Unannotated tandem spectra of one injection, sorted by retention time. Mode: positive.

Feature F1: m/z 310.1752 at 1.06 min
<peaks>
91.0575: 12
105.0740: 13
112.0226: 7
112.0416: 7
116.0728: 32
119.0514: 13
120.0798: 18
121.0695: 8
123.0408: 10
126.0592: 7
126.0808: 7
130.0690: 13
131.0213: 10
132.0810: 14
133.0404: 7
136.0764: 62
137.0774: 10
143.0867: 12
147.0421: 11
147.0694: 8
149.0245: 11
164.0689: 9
165.0532: 12
167.0265: 9
168.0348: 7
177.0276: 11
180.0910: 7
195.0230: 9
196.0394: 9
202.0858: 10
203.0514: 100
204.0432: 7
213.1235: 32
221.0417: 13
239.0558: 14
257.0556: 13
</peaks>

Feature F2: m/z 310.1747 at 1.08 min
<peaks>
84.0469: 12
87.0296: 7
98.0606: 22
99.0603: 10
103.0586: 7
112.0399: 9
116.0691: 17
120.0823: 20
121.0717: 7
123.0451: 10
130.0637: 9
136.0755: 33
137.0810: 9
145.0354: 10
150.0555: 7
151.0931: 8
152.0675: 8
159.0632: 7
165.0536: 14
166.0659: 16
177.0214: 16
182.0761: 9
185.0372: 10
195.0325: 8
203.0513: 100
205.0489: 13
210.0951: 8
213.0372: 8
213.1220: 76
214.0439: 9
221.0429: 9
223.1198: 9
231.0441: 8
239.0574: 13
240.0537: 13
264.1111: 9
</peaks>

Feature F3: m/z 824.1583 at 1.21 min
<peaks>
127.0532: 3
132.1022: 6
141.1009: 2
157.1282: 4
162.0801: 2
175.1443: 3
203.1382: 36
204.1337: 3
218.1243: 2
221.1009: 2
223.9743: 3
225.0621: 2
265.0681: 2
283.1361: 5
317.1465: 2
382.1247: 2
390.1847: 2
392.1371: 2
403.2163: 3
434.1075: 4
458.1381: 2
475.2646: 3
516.1306: 3
576.1505: 3
583.2177: 2
621.9584: 5
622.0270: 100
622.9742: 4
623.0358: 16
626.3813: 2
</peaks>

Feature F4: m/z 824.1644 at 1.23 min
<peaks>
104.1093: 3
127.0600: 4
132.1031: 8
147.0771: 4
157.1351: 8
173.0951: 6
185.1267: 6
203.0512: 7
203.1391: 50
204.0586: 3
204.1411: 8
205.1092: 3
242.1477: 4
260.1060: 3
274.1073: 4
316.1525: 3
373.1559: 4
415.1235: 4
418.0884: 3
430.1931: 3
442.0594: 4
495.7054: 3
583.1230: 3
622.0272: 100
622.3557: 4
623.0335: 14
624.0615: 7
638.2132: 6
705.3537: 3
</peaks>

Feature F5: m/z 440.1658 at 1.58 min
<peaks>
86.0987: 6
102.0554: 7
103.0547: 7
107.0478: 9
110.0712: 7
110.0946: 6
116.0734: 12
120.0819: 6
130.0487: 6
136.0764: 100
138.0901: 6
148.0541: 9
155.0444: 6
156.0660: 8
179.0907: 6
182.0949: 7
187.1407: 6
193.0984: 6
197.0332: 7
198.1075: 11
201.1302: 7
202.0253: 10
211.0626: 9
213.0800: 10
241.0793: 18
244.0900: 8
248.1589: 6
258.0963: 6
259.0901: 22
266.1250: 6
280.0363: 7
283.0885: 8
299.1062: 8
304.1332: 8
340.1245: 6
384.1155: 11
</peaks>

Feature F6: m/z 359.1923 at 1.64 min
<peaks>
86.0983: 23
98.0261: 7
110.0756: 11
116.0706: 100
120.0673: 17
129.1029: 92
130.0483: 20
131.0488: 7
136.0635: 31
140.0637: 11
143.0479: 9
147.0786: 60
157.0995: 22
166.0895: 11
167.0491: 8
167.0764: 9
169.0572: 11
182.0721: 8
185.0521: 9
185.0917: 21
196.0585: 18
198.1191: 12
202.0900: 8
203.0997: 29
208.0951: 16
212.1009: 18
213.0877: 29
215.1430: 9
227.1012: 8
230.1132: 28
231.0960: 14
244.1279: 50
247.1022: 7
248.1405: 7
298.0822: 7
333.2448: 11
</peaks>

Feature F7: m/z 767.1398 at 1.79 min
<peaks>
146.1175: 17
152.0530: 5
169.0028: 3
200.0748: 4
216.0892: 6
238.1159: 3
245.1314: 4
261.1575: 3
267.1242: 3
272.1320: 3
285.1602: 3
376.1067: 3
412.1497: 4
418.2213: 3
438.0800: 4
458.1923: 3
483.7711: 3
488.2675: 4
517.5995: 3
520.2313: 3
567.6728: 3
578.6184: 3
617.1551: 3
622.0305: 100
623.0353: 11
666.6132: 4
734.2924: 3
</peaks>

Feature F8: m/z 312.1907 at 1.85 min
<peaks>
84.0849: 8
98.0590: 11
107.0451: 5
108.0458: 7
110.0686: 5
113.0690: 6
116.0697: 10
119.0363: 5
123.1143: 5
132.0753: 5
136.0610: 7
149.1080: 5
151.1304: 5
152.0493: 8
169.1393: 7
171.1022: 5
188.0406: 5
189.0512: 6
194.1058: 6
213.1190: 6
214.1388: 5
215.0902: 6
215.1388: 100
216.1392: 14
237.9514: 5
241.0750: 6
242.0812: 6
263.9598: 6
</peaks>

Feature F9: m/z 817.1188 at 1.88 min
<peaks>
120.0562: 5
136.0715: 12
147.0779: 5
179.0684: 26
196.0952: 33
197.1012: 8
204.0756: 4
215.1343: 9
231.0916: 5
244.1080: 5
245.1281: 4
324.0971: 5
422.1748: 5
434.0815: 6
454.2179: 5
518.6620: 5
534.4941: 5
622.0231: 100
623.0155: 16
635.2687: 5
</peaks>

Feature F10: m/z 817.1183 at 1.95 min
<peaks>
136.0738: 15
137.0596: 5
151.0780: 3
179.0717: 38
180.0723: 7
196.0992: 41
197.1016: 14
242.1537: 3
328.1200: 3
369.1153: 4
400.2071: 3
445.2432: 3
482.1949: 3
488.0815: 3
598.6572: 4
621.4655: 3
621.8927: 4
622.0339: 100
623.0380: 12
673.1891: 3
</peaks>

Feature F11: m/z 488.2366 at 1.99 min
<peaks>
84.0500: 5
130.0529: 5
132.0775: 5
140.0751: 6
141.0614: 6
147.0726: 6
150.0889: 5
156.0821: 5
156.1024: 6
157.1006: 8
159.0781: 6
166.0525: 5
173.0662: 5
181.0554: 8
183.1163: 9
185.0553: 7
185.0748: 8
186.0759: 6
187.1073: 100
188.1135: 8
199.0334: 5
201.1256: 15
203.0662: 9
203.1021: 8
208.1028: 5
212.1004: 5
212.1342: 5
215.1010: 14
230.1133: 7
239.0970: 6
240.0972: 6
255.0925: 5
258.1084: 10
280.0343: 5
326.1271: 6
459.9790: 6
</peaks>

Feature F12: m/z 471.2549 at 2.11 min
<peaks>
102.0554: 7
116.0706: 35
129.0997: 7
141.0657: 50
143.1180: 100
147.0741: 14
150.0493: 8
158.0898: 13
169.0607: 6
169.1349: 6
171.0722: 13
171.1130: 94
172.1197: 12
186.0890: 21
187.0784: 6
195.0732: 18
196.0605: 51
197.1294: 9
201.1225: 11
212.1029: 7
213.0882: 14
223.1062: 10
224.1389: 8
230.1143: 7
232.1156: 7
240.1282: 9
241.0770: 7
242.1509: 30
244.1613: 6
245.1116: 7
266.1130: 6
267.0938: 15
268.1057: 12
284.1234: 7
311.1717: 12
356.1985: 8
</peaks>

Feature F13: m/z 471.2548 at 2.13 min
<peaks>
116.0679: 23
136.0775: 12
141.0644: 22
143.1170: 100
144.1222: 12
158.0935: 6
169.0632: 8
171.0776: 26
171.1121: 98
172.0801: 7
172.1171: 12
181.0969: 11
186.0874: 23
187.1075: 13
195.0732: 20
196.0602: 60
197.0591: 9
197.0951: 10
201.1209: 7
212.1017: 19
213.0878: 30
214.0816: 6
224.1462: 8
230.1123: 9
231.1071: 6
240.1345: 16
242.1507: 31
245.1109: 9
257.1305: 7
267.0954: 12
284.1222: 11
285.1563: 8
301.1493: 6
311.1722: 11
313.1509: 6
356.1826: 6
</peaks>

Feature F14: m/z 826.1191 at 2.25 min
<peaks>
146.0607: 3
188.0705: 53
189.0746: 7
205.0966: 22
206.1008: 3
621.9380: 3
622.0330: 100
623.0333: 13
</peaks>

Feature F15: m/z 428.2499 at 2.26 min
<peaks>
110.0618: 9
113.0683: 4
116.0708: 29
117.0705: 6
120.0795: 5
136.0616: 6
141.1022: 9
149.0703: 4
155.0799: 14
159.0929: 5
159.1148: 4
169.0949: 13
170.0877: 6
171.0764: 38
171.1497: 34
172.1541: 12
173.0836: 4
183.1467: 7
185.0967: 6
188.0688: 12
195.0734: 28
196.0320: 8
196.0602: 100
197.0674: 8
199.1074: 5
199.1428: 28
200.1374: 4
209.0970: 6
213.0869: 40
214.1175: 14
222.1676: 6
230.1220: 7
231.0951: 6
245.0649: 5
245.1117: 4
311.1639: 5
</peaks>

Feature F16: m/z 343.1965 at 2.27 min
<peaks>
84.0462: 9
86.0971: 9
98.1023: 4
102.0547: 8
110.0214: 4
113.1056: 6
116.0704: 21
125.0696: 14
129.1060: 6
138.0908: 14
139.0953: 4
141.1011: 7
150.0535: 7
151.1215: 4
157.1392: 4
158.9979: 3
171.0743: 24
175.1303: 3
182.1291: 4
183.1131: 20
184.1101: 4
194.0849: 11
195.0721: 8
195.9812: 3
196.0597: 100
197.0581: 10
198.0620: 7
200.1355: 4
201.1133: 4
210.1563: 3
211.1110: 5
213.0865: 14
231.1040: 3
239.1393: 4
247.1161: 8
248.1080: 6
</peaks>

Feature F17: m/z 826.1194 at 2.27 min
<peaks>
146.0594: 3
188.0702: 52
189.0724: 5
205.0967: 19
206.0997: 4
622.0297: 100
623.0307: 12
624.0324: 2
</peaks>

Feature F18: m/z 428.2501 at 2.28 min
<peaks>
84.0429: 6
85.0282: 5
86.1002: 7
110.0233: 5
110.0733: 6
116.0509: 7
116.0710: 52
117.0723: 6
125.0731: 7
126.0543: 8
127.0850: 10
129.1014: 10
130.0490: 7
130.0838: 6
133.0568: 6
140.0680: 7
146.0658: 7
147.0769: 5
155.0853: 14
169.0925: 9
171.0748: 64
171.1478: 52
172.1493: 10
188.0690: 16
195.0762: 35
196.0602: 100
197.0540: 5
197.0897: 8
199.1411: 22
200.1433: 9
203.0973: 8
213.0872: 16
214.0880: 6
215.1396: 9
230.1126: 8
245.1122: 11
</peaks>

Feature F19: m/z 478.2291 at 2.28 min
<peaks>
110.0704: 15
115.0873: 13
119.0710: 8
129.1008: 7
130.0511: 21
132.1041: 11
136.0553: 11
136.0772: 43
141.0988: 6
143.0793: 16
146.0574: 8
147.0783: 57
158.1115: 7
169.1321: 7
171.0771: 9
173.1386: 7
177.1023: 7
181.0960: 6
187.1103: 16
197.1237: 11
198.1199: 8
199.0741: 8
200.1348: 6
201.1242: 7
205.0953: 10
215.1517: 8
217.0869: 8
226.0757: 7
227.1035: 26
231.1010: 6
242.1209: 6
244.1281: 100
267.0985: 8
274.0931: 7
283.1321: 11
303.1403: 6
</peaks>

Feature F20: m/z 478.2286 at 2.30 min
<peaks>
102.0580: 11
120.0808: 10
129.1023: 9
130.0511: 19
136.0755: 49
140.0671: 9
147.0761: 56
157.0635: 11
157.1344: 8
161.0581: 9
171.0702: 9
173.0947: 10
183.1151: 13
187.0682: 9
187.1070: 19
187.1439: 8
188.0676: 21
197.1253: 10
201.1242: 27
202.0813: 11
203.0649: 9
203.1373: 12
205.0974: 8
207.1127: 30
215.1326: 9
225.1285: 9
226.0775: 8
227.1079: 11
230.1134: 8
233.1102: 11
234.1082: 18
244.1269: 100
245.1348: 14
247.1225: 10
257.1216: 12
315.1542: 12
</peaks>

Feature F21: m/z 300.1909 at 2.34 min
<peaks>
84.0460: 2
97.0278: 3
110.0369: 3
110.0726: 2
119.0351: 9
135.0283: 9
136.0615: 100
137.0613: 10
152.0564: 13
153.0417: 10
187.1086: 26
188.1138: 2
</peaks>

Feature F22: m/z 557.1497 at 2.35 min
<peaks>
87.0553: 7
112.0512: 84
116.0732: 7
130.0563: 7
136.0769: 8
141.0669: 7
141.0987: 12
143.1178: 7
146.0609: 18
152.0566: 34
158.0928: 10
161.0624: 9
168.0770: 7
171.0765: 10
173.1294: 12
175.1094: 13
186.0856: 28
187.0639: 7
187.1075: 8
188.0710: 100
189.0725: 13
201.1215: 8
205.0967: 16
213.0917: 10
215.1339: 8
216.0879: 10
224.1058: 9
227.1046: 9
230.1122: 10
231.1011: 8
242.1053: 7
244.1288: 11
246.1343: 7
257.1244: 18
274.1434: 7
286.1377: 10
</peaks>

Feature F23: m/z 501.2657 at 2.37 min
<peaks>
83.0650: 7
116.0690: 14
129.0695: 14
145.0905: 7
146.0591: 12
147.0784: 29
157.0997: 19
159.0725: 15
169.0931: 10
171.0756: 9
171.1087: 8
185.0898: 15
187.0736: 26
187.1067: 100
188.0706: 51
188.1053: 16
189.0819: 8
197.0905: 8
201.0847: 28
202.0917: 7
203.0991: 20
212.0950: 9
213.0822: 11
217.1112: 9
227.1024: 7
228.1328: 21
231.1112: 8
240.1343: 9
241.0806: 9
244.0905: 8
244.1309: 18
258.1011: 7
274.1402: 14
286.1407: 8
340.1254: 7
403.1836: 7
</peaks>

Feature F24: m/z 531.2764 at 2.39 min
<peaks>
81.0341: 25
84.0465: 16
101.0690: 16
112.0512: 100
113.0535: 19
141.1020: 28
157.0973: 53
157.1296: 31
159.0707: 17
169.0950: 32
171.0769: 18
173.0939: 23
173.1325: 14
185.0517: 15
185.0907: 48
185.1278: 57
187.1059: 19
188.0687: 29
189.0884: 14
191.1025: 27
201.0853: 20
201.1261: 23
213.0826: 21
214.1215: 14
215.1392: 13
217.1193: 13
226.1174: 14
228.1339: 17
229.1193: 18
230.1145: 23
242.1455: 15
256.1256: 30
270.1450: 17
288.1545: 64
289.1550: 16
329.1477: 14
</peaks>

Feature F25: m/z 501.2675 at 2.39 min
<peaks>
110.0734: 11
129.1025: 8
136.0609: 8
141.0656: 6
141.1026: 10
147.0790: 7
157.0934: 14
169.0951: 16
171.1108: 11
171.1442: 9
172.0719: 7
173.0913: 8
177.0848: 7
185.0911: 26
186.0897: 9
187.0762: 10
187.1085: 100
187.1438: 8
188.0710: 16
188.1070: 16
193.1038: 7
199.1468: 17
200.1404: 7
201.1215: 12
203.0965: 10
204.1047: 8
214.1161: 11
217.1154: 14
227.1030: 11
229.1226: 8
241.0807: 9
244.1262: 10
257.1160: 8
274.1390: 20
275.1255: 7
315.1718: 7
</peaks>

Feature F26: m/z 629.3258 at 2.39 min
<peaks>
129.1024: 10
136.0625: 14
141.1003: 7
143.1187: 14
169.0960: 12
169.1327: 10
171.1148: 33
172.0708: 13
188.0669: 6
195.0720: 9
197.1280: 8
199.1092: 8
217.1171: 100
218.1249: 11
226.1196: 10
228.1348: 8
243.1079: 37
244.1237: 9
257.1272: 6
269.1223: 11
271.1397: 10
281.1261: 6
288.1515: 13
295.1400: 10
297.1200: 16
297.1509: 18
314.1437: 9
325.1464: 10
340.2082: 6
342.1770: 21
368.1547: 6
368.1856: 17
385.2136: 8
396.1867: 10
413.2091: 38
414.2104: 13
</peaks>

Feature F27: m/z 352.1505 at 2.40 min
<peaks>
81.0368: 5
82.0650: 5
84.0448: 18
103.0535: 4
104.0533: 5
110.0707: 4
112.0903: 4
118.0682: 8
120.0811: 100
121.0817: 11
122.0379: 5
124.0383: 8
128.0903: 4
129.1067: 5
130.0489: 6
132.0560: 5
132.0780: 6
136.0725: 21
141.0684: 6
144.0762: 5
152.0582: 4
155.0761: 4
165.0524: 4
166.0887: 5
175.1118: 4
177.1092: 4
183.0596: 4
184.1042: 5
185.0881: 4
188.0718: 5
207.1097: 5
244.1660: 4
254.1629: 4
261.1166: 4
279.1409: 7
285.0743: 4
</peaks>

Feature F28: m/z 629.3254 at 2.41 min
<peaks>
143.1176: 24
169.0978: 6
169.1329: 7
171.1148: 19
172.0727: 14
186.0830: 6
188.0687: 6
197.1337: 10
199.1030: 7
215.1127: 7
217.1178: 100
218.1217: 9
223.1084: 11
228.1347: 12
243.1078: 33
244.1207: 6
245.1117: 6
269.1231: 15
270.1464: 9
271.1404: 9
286.1534: 6
288.1573: 24
297.1197: 16
297.1579: 16
314.1494: 12
342.1735: 28
368.1914: 13
370.1691: 7
385.2193: 17
386.2188: 7
395.1974: 7
396.1943: 15
397.1929: 6
413.2149: 50
414.2187: 9
629.3252: 7
</peaks>

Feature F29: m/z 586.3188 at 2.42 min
<peaks>
101.0709: 7
129.0973: 6
130.0515: 11
133.0576: 5
136.0653: 8
147.0768: 30
148.0613: 6
156.0613: 6
181.0969: 6
183.1501: 6
187.0795: 6
188.0721: 6
197.1293: 16
201.0874: 13
209.0954: 8
211.1463: 7
212.0979: 9
213.0932: 6
217.1198: 5
227.1075: 9
228.1287: 6
230.1104: 8
240.0906: 7
244.1284: 100
245.0767: 14
245.1256: 15
246.1464: 6
261.1550: 5
284.1260: 7
325.1888: 12
354.1769: 9
355.1671: 5
372.1890: 8
470.2382: 7
558.0191: 10
586.3255: 6
</peaks>

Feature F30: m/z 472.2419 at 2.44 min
<peaks>
84.0475: 26
101.0711: 10
102.0548: 21
116.0710: 45
120.0796: 11
126.0959: 10
129.0671: 15
136.0619: 35
138.0903: 21
143.1208: 10
155.0789: 12
155.1171: 15
171.0772: 16
173.0958: 11
173.1235: 9
182.1288: 51
183.1129: 100
184.1123: 10
185.0948: 15
185.1293: 16
187.1097: 9
195.0771: 12
196.0601: 18
200.1384: 52
201.1245: 17
210.1220: 29
211.1058: 13
212.1027: 15
213.0864: 18
214.1145: 9
227.1021: 46
228.1346: 16
229.1233: 12
244.1293: 11
245.1137: 15
339.1731: 9
</peaks>

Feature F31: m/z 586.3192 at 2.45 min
<peaks>
84.0463: 7
86.0976: 6
101.0707: 12
130.0473: 13
132.1017: 4
136.0600: 8
141.1023: 7
147.0751: 27
181.0996: 4
182.0975: 4
186.0863: 3
187.1049: 6
187.1437: 4
188.0679: 3
196.0645: 4
197.1284: 12
199.1042: 4
203.1092: 3
208.1078: 3
209.0902: 6
213.0872: 5
227.1029: 12
230.1104: 5
240.1329: 5
244.1280: 100
245.1313: 5
246.0354: 9
260.0800: 3
265.1237: 5
271.1341: 4
311.1646: 4
325.1828: 5
354.1714: 7
355.1581: 5
372.1833: 4
373.1670: 3
</peaks>

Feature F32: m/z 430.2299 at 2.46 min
<peaks>
84.0455: 12
86.0974: 17
102.0564: 23
110.0721: 17
112.0527: 50
116.0707: 82
127.0498: 13
129.1039: 26
133.0630: 10
136.0630: 100
141.1029: 12
143.1174: 19
152.0571: 22
157.0977: 29
159.1115: 24
169.0617: 15
171.0771: 16
171.1467: 16
173.0891: 11
183.1164: 15
183.1488: 22
185.0949: 11
187.1073: 30
196.0591: 33
197.1243: 21
200.1377: 12
201.0891: 16
201.1224: 21
203.1035: 62
211.1048: 11
211.1511: 12
212.1011: 11
215.1399: 35
216.0985: 16
227.1005: 11
244.1306: 29
</peaks>

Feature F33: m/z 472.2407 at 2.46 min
<peaks>
84.0460: 20
86.0952: 10
101.0698: 12
115.0851: 13
116.0706: 54
136.0585: 10
138.0910: 16
143.0814: 21
147.0753: 17
155.0812: 12
155.1163: 16
169.0945: 11
171.0811: 17
181.0958: 10
182.1283: 64
183.1120: 100
185.1288: 15
186.0846: 18
187.1072: 14
196.0584: 21
197.0896: 10
197.1284: 10
200.1036: 12
200.1377: 64
201.1241: 14
209.0934: 16
210.1222: 15
212.0970: 14
213.0818: 12
226.1192: 11
227.1025: 42
228.1327: 21
229.1157: 16
244.1293: 17
339.1704: 16
357.1781: 12
</peaks>

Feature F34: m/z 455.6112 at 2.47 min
<peaks>
116.0754: 3
129.0987: 3
135.0319: 3
136.0624: 80
137.0426: 4
137.0634: 6
147.0783: 7
152.0573: 100
153.0573: 6
161.0653: 3
183.1541: 4
186.1241: 4
187.1096: 3
198.1253: 3
200.1007: 5
209.0899: 5
211.1329: 4
213.0887: 4
216.0882: 18
217.0907: 5
228.1323: 3
230.1143: 3
232.0821: 4
242.1521: 5
243.1128: 4
244.0953: 3
244.1321: 17
248.1252: 3
262.1227: 3
270.1044: 3
279.1315: 4
280.1374: 3
290.0815: 4
332.0802: 12
341.1862: 8
345.1744: 5
</peaks>

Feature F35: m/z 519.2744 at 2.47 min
<peaks>
132.1010: 20
141.0664: 29
143.1184: 21
159.0769: 38
173.0942: 28
186.0857: 29
187.0699: 32
187.1453: 21
189.0899: 23
201.1230: 24
203.0998: 39
213.0846: 21
215.1006: 21
215.1363: 29
216.0975: 100
217.0822: 22
221.1155: 20
229.1163: 20
230.1084: 22
231.0941: 25
240.0996: 27
243.1333: 37
244.1274: 24
246.0874: 35
256.0897: 20
270.1029: 48
272.1109: 45
288.1198: 36
298.0955: 34
300.1495: 20
303.1050: 24
315.1326: 42
317.1336: 21
329.1799: 30
404.1679: 25
502.1996: 24
</peaks>

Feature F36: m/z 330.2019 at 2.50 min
<peaks>
84.0453: 18
86.0987: 24
97.0379: 5
98.0616: 4
102.0564: 46
110.0691: 11
114.0668: 4
116.0696: 17
117.0721: 4
126.0886: 7
127.0833: 7
127.1232: 5
128.0708: 4
129.1030: 8
132.0781: 7
132.1053: 15
136.0865: 4
138.0520: 5
139.1116: 5
142.0894: 11
146.0673: 5
152.0708: 4
153.0538: 5
155.0801: 13
156.0645: 8
156.0952: 4
183.0365: 4
183.0694: 4
183.1476: 6
187.1098: 5
192.0761: 4
197.1184: 4
215.1417: 4
217.1175: 100
218.1221: 17
230.1428: 6
</peaks>

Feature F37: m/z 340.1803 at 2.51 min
<peaks>
110.0736: 19
115.0868: 23
116.0686: 8
120.0806: 16
125.0709: 13
127.0504: 17
129.1030: 14
143.0793: 9
144.0744: 7
149.0638: 8
150.0545: 11
153.0647: 15
156.0774: 67
166.0873: 10
167.0817: 20
178.0485: 7
186.0897: 9
186.1206: 6
195.0775: 12
197.1276: 7
207.1191: 13
220.1530: 7
227.0979: 6
229.1544: 71
235.1180: 45
236.1004: 7
239.1370: 100
253.1260: 40
254.1374: 7
263.1336: 9
266.1518: 16
267.1321: 37
308.1418: 7
309.0980: 7
309.1445: 79
326.1697: 7
</peaks>

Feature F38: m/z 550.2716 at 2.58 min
<peaks>
84.0471: 9
86.0970: 9
120.0664: 9
130.0502: 14
136.0764: 50
147.0779: 26
154.0509: 14
157.1003: 8
171.0731: 11
185.0944: 14
186.0844: 12
187.0721: 15
187.1108: 21
187.1435: 27
189.0873: 49
199.0715: 13
200.1314: 11
201.1201: 17
203.0986: 16
210.0871: 13
212.1057: 10
213.0926: 8
215.1370: 12
217.0802: 100
218.0825: 12
221.1103: 20
227.1052: 9
229.1138: 10
230.1344: 11
231.0978: 9
244.1279: 42
246.1340: 8
257.1225: 11
287.1370: 11
300.1180: 16
330.1656: 12
</peaks>

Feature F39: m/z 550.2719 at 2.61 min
<peaks>
101.0749: 6
102.0572: 9
127.0876: 8
129.1020: 6
130.0522: 19
132.1006: 8
136.0752: 43
143.0822: 6
144.0862: 6
147.0757: 55
156.0762: 6
159.0808: 9
167.0805: 8
171.0773: 11
185.0929: 11
187.1046: 11
187.1440: 20
189.0875: 22
201.0905: 7
201.1200: 11
203.1010: 10
214.0815: 6
215.1370: 22
217.0813: 54
227.1032: 16
235.1049: 7
241.0818: 8
244.1280: 100
245.0724: 8
245.1289: 32
258.1066: 7
300.1208: 8
301.1230: 6
302.1306: 6
330.1604: 7
407.1932: 8
</peaks>

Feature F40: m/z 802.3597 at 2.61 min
<peaks>
86.0977: 24
112.0499: 12
136.0612: 34
183.1430: 15
185.0874: 24
187.1071: 18
203.1040: 16
213.0890: 30
214.0845: 15
216.0909: 23
230.0943: 14
234.0791: 13
235.0942: 16
243.1048: 13
244.1253: 17
326.1696: 63
327.1714: 15
332.0683: 26
332.1100: 13
341.1770: 13
343.1955: 25
426.2283: 12
442.1567: 35
454.2306: 61
455.2368: 13
459.1842: 29
460.1712: 17
460.1902: 19
474.1891: 13
477.1944: 53
478.1864: 20
568.2778: 27
590.2870: 16
669.3248: 16
670.3196: 13
802.3571: 100
</peaks>

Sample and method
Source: Mus musculus
Acquired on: maXis
Extract: methanol-water (7:3)
Material: jejunum
Health: healthy
Background: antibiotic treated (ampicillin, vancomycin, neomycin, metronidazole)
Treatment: gavage of phenylalanocholic, leucocholic and tyrosocholic acid mix
Method: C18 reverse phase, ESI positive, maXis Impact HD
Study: Antibiotic Mice All Tissue
Keywords: Antibiotics, Bile Acids, Mice tissue
